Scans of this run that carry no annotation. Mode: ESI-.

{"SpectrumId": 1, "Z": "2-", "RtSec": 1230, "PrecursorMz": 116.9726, "ms2": [[50.037, 13], [50.278, 12], [51.038, 15], [52.593, 12], [59.013, 272], [62.354, 15], [62.366, 15], [64.572, 16], [67.496, 13], [67.857, 18], [70.229, 15], [71.050, 15], [73.029, 999], [76.847, 16], [80.701, 14], [89.553, 15], [90.806, 17], [99.009, 97], [99.026, 14], [99.926, 89], [104.342, 17], [109.827, 17], [116.973, 24]]}

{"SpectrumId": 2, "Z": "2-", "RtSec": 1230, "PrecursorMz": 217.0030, "ms2": [[59.013, 999], [78.959, 42], [88.040, 93], [89.044, 34], [96.970, 100], [143.119, 15], [173.093, 18], [173.149, 48], [174.993, 426], [187.109, 37], [217.003, 118]]}

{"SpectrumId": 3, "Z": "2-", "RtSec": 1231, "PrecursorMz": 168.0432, "ms2": [[78.959, 999], [168.043, 52]]}

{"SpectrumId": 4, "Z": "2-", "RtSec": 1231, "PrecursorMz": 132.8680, "ms2": [[71.013, 28], [72.993, 7], [115.004, 62], [132.868, 999]]}

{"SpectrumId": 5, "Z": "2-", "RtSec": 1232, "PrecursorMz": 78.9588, "ms2": [[78.959, 999]]}

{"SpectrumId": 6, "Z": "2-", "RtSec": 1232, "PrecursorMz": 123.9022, "ms2": [[74.135, 6], [79.957, 6], [123.902, 999]]}

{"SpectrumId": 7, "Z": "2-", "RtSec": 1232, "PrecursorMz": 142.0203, "ms2": [[59.013, 999], [60.017, 919], [78.959, 58], [80.963, 117], [142.020, 13]]}

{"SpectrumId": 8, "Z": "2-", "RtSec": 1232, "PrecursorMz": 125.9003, "ms2": [[125.900, 999]]}

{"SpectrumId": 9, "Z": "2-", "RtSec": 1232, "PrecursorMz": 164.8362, "ms2": [[75.008, 10], [93.035, 8], [94.452, 5], [94.455, 7], [96.970, 11], [114.047, 5], [120.970, 6], [121.030, 36], [149.009, 8], [158.797, 6], [164.836, 999], [169.151, 6]]}

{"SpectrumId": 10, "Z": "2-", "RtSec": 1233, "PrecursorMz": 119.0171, "ms2": [[59.013, 40], [60.975, 12], [62.883, 6], [63.585, 7], [70.900, 6], [73.029, 8], [76.970, 339], [77.996, 7], [78.659, 7], [84.556, 7], [88.546, 7], [89.227, 7], [94.981, 129], [101.006, 17], [103.801, 6], [104.171, 7], [108.114, 7], [117.001, 12], [119.017, 999], [126.443, 9], [137.028, 17]]}

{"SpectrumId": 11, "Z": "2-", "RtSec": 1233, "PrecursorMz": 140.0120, "ms2": [[59.013, 11], [78.959, 999], [140.012, 82]]}

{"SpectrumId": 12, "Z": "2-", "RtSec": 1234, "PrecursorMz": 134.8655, "ms2": [[75.008, 7], [134.865, 999]]}

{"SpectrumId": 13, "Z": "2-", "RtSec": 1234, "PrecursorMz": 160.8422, "ms2": [[57.034, 10], [78.959, 16], [99.045, 8], [101.024, 7], [131.046, 7], [160.842, 999]]}

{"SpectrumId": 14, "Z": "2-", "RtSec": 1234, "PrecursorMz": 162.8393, "ms2": [[119.050, 9], [162.839, 999]]}

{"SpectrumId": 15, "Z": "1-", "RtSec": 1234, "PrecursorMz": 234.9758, "ms2": [[59.013, 999], [131.973, 101], [175.963, 64]]}

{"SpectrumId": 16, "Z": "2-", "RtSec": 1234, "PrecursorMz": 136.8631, "ms2": [[59.013, 17], [78.959, 26], [91.634, 11], [92.977, 18], [93.034, 9], [94.980, 10], [136.863, 999]]}

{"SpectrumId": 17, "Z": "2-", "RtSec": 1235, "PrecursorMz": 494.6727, "ms2": [[71.013, 90], [73.029, 39], [78.959, 19], [83.014, 15], [85.029, 24], [87.009, 18], [89.024, 117], [96.009, 39], [99.009, 19], [100.040, 18], [101.024, 196], [101.072, 59], [113.024, 52], [119.035, 143], [127.051, 148], [131.035, 37], [142.051, 16], [143.035, 24], [145.062, 999], [146.065, 19], [153.067, 55], [159.030, 36], [161.046, 70], [179.047, 46], [179.056, 145], [196.073, 24], [197.057, 37], [202.072, 46], [214.084, 33], [221.067, 300], [262.093, 43], [263.077, 19], [325.116, 149], [343.126, 54], [383.119, 19]]}

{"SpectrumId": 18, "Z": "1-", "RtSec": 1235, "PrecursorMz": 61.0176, "ms2": [[61.018, 999]]}

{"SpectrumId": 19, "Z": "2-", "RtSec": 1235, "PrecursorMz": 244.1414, "ms2": [[58.040, 36], [59.013, 23], [78.959, 39], [87.056, 86], [131.083, 91], [141.104, 16], [158.130, 505], [173.105, 75], [183.125, 57], [184.109, 39], [202.120, 999], [227.115, 68], [244.142, 342]]}

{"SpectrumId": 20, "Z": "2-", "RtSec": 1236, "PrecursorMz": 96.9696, "ms2": [[78.959, 999], [96.970, 231]]}

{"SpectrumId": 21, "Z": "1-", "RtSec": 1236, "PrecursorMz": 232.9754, "ms2": [[59.013, 999], [144.996, 17], [188.986, 67]]}

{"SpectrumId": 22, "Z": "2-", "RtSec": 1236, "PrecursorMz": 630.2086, "ms2": [[87.009, 462], [89.024, 232], [97.029, 62], [100.041, 81], [101.024, 476], [113.025, 198], [119.035, 337], [125.024, 282], [126.056, 79], [138.056, 27], [142.051, 82], [154.051, 50], [161.046, 52], [168.067, 56], [170.046, 54], [179.056, 96], [202.073, 20], [221.067, 72], [290.088, 999], [291.091, 71], [306.120, 84], [357.118, 58], [410.132, 23], [424.148, 39], [470.152, 99], [554.174, 42], [572.183, 92], [655.222, 683], [656.224, 115], [673.234, 20], [715.246, 202], [716.247, 49], [817.273, 125], [835.286, 196], [907.311, 26], [1039.351, 42]]}

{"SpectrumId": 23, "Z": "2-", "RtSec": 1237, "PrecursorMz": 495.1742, "ms2": [[71.013, 87], [73.029, 56], [83.014, 27], [85.029, 32], [87.008, 18], [89.024, 136], [96.009, 41], [99.009, 11], [100.040, 20], [101.024, 221], [101.072, 69], [113.025, 39], [119.035, 129], [125.024, 18], [127.051, 164], [131.035, 41], [143.035, 23], [145.062, 999], [146.059, 10], [146.065, 74], [153.067, 74], [159.030, 39], [161.046, 82], [179.046, 60], [179.056, 121], [196.073, 26], [197.057, 34], [202.072, 47], [214.084, 32], [221.067, 300], [222.070, 39], [262.093, 37], [325.116, 123], [326.118, 27], [343.127, 54], [383.120, 22]]}

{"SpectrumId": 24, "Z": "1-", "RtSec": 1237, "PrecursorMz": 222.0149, "ms2": [[78.959, 999], [123.902, 147], [140.012, 717]]}

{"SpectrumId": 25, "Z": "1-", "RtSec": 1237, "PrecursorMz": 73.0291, "ms2": [[72.993, 41], [73.029, 999]]}

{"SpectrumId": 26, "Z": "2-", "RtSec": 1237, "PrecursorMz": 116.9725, "ms2": [[59.013, 284], [64.952, 17], [67.076, 16], [68.481, 16], [73.029, 999], [79.994, 15], [81.459, 17], [85.114, 19], [91.631, 67], [91.634, 101], [99.009, 69], [99.164, 20], [99.926, 86], [109.973, 18], [121.862, 24], [127.880, 16], [128.075, 15], [128.479, 18]]}

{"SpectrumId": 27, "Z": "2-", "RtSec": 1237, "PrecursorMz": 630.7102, "ms2": [[87.009, 497], [89.024, 263], [97.029, 34], [100.040, 135], [101.024, 460], [113.025, 196], [119.035, 359], [125.024, 361], [126.056, 102], [138.056, 67], [142.051, 95], [154.051, 43], [161.046, 35], [170.046, 102], [179.056, 126], [221.066, 125], [290.088, 999], [291.092, 152], [306.120, 91], [357.118, 91], [434.130, 28], [470.151, 118], [471.156, 26], [494.151, 70], [572.184, 105], [655.222, 599], [656.225, 284], [657.229, 31], [715.246, 236], [716.247, 112], [817.282, 60], [818.279, 83], [835.284, 134], [836.294, 80], [1039.346, 31], [1220.032, 27]]}

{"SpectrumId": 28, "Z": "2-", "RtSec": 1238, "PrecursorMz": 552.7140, "ms2": [[85.029, 70], [89.024, 315], [96.009, 271], [99.009, 54], [100.040, 62], [101.024, 588], [113.025, 68], [115.088, 447], [119.025, 65], [119.035, 361], [137.036, 63], [143.035, 44], [153.067, 90], [159.030, 62], [161.046, 158], [179.046, 999], [179.056, 215], [195.078, 59], [205.072, 47], [217.514, 48], [221.067, 686], [262.093, 80], [267.986, 44], [295.141, 786], [313.152, 405], [362.206, 46], [451.068, 49], [534.598, 58], [623.521, 46], [709.896, 65], [721.056, 48], [735.727, 45], [856.673, 52], [927.243, 57], [1003.636, 52], [1030.176, 51]]}

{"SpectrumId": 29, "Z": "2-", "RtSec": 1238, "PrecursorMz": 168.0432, "ms2": [[78.959, 999], [168.043, 48]]}

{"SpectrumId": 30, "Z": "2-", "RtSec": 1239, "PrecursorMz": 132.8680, "ms2": [[71.013, 29], [72.993, 7], [115.004, 70], [132.868, 999]]}

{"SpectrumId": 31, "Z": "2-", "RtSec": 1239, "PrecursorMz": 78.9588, "ms2": [[78.959, 999]]}

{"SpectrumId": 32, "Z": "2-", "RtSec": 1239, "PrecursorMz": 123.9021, "ms2": [[123.902, 999], [124.007, 20]]}

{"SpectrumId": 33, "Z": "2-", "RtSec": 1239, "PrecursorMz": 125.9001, "ms2": [[125.900, 999]]}

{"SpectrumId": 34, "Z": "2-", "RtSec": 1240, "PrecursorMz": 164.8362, "ms2": [[56.300, 5], [73.946, 5], [75.008, 9], [80.712, 6], [93.034, 10], [96.970, 8], [105.892, 5], [119.699, 5], [121.029, 12], [134.344, 6], [157.076, 5], [157.601, 6], [164.836, 999], [175.978, 6], [180.503, 6]]}

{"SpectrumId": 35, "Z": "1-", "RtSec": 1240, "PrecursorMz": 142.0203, "ms2": [[59.013, 988], [60.017, 999], [78.959, 38], [80.963, 146], [142.021, 15]]}

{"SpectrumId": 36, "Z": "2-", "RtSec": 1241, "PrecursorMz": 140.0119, "ms2": [[59.013, 11], [78.959, 999], [140.012, 89]]}

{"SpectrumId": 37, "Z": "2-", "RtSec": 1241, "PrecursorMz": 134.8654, "ms2": [[75.008, 6], [134.865, 999]]}

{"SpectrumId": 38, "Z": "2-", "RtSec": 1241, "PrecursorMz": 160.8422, "ms2": [[57.034, 7], [78.959, 10], [99.045, 9], [131.046, 7], [160.842, 999]]}

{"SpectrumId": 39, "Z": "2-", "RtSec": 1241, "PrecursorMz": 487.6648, "ms2": [[71.013, 162], [73.029, 97], [83.014, 28], [85.029, 42], [87.009, 34], [89.024, 239], [96.009, 121], [99.009, 38], [100.040, 31], [101.024, 380], [111.056, 53], [113.036, 999], [114.020, 29], [119.035, 252], [125.024, 26], [131.035, 67], [131.046, 439], [143.035, 51], [153.067, 497], [154.051, 24], [159.030, 57], [161.046, 128], [179.046, 113], [179.056, 311], [196.073, 162], [197.057, 221], [202.072, 78], [214.083, 134], [221.067, 503], [244.082, 45], [262.093, 102], [263.077, 27], [267.110, 64], [293.089, 43], [311.100, 191], [383.120, 72]]}

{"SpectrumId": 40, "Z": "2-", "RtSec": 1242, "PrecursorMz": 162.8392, "ms2": [[119.050, 15], [162.839, 999]]}

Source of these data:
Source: Mus musculus
MS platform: Thermo Exactive Plus Orbitrap
Genotype: wild type
Material: bone marrow-derived macrophages
Time: 9 h
Method: HILIC, negative mode
Treatment: cystine starvation plus LPS
This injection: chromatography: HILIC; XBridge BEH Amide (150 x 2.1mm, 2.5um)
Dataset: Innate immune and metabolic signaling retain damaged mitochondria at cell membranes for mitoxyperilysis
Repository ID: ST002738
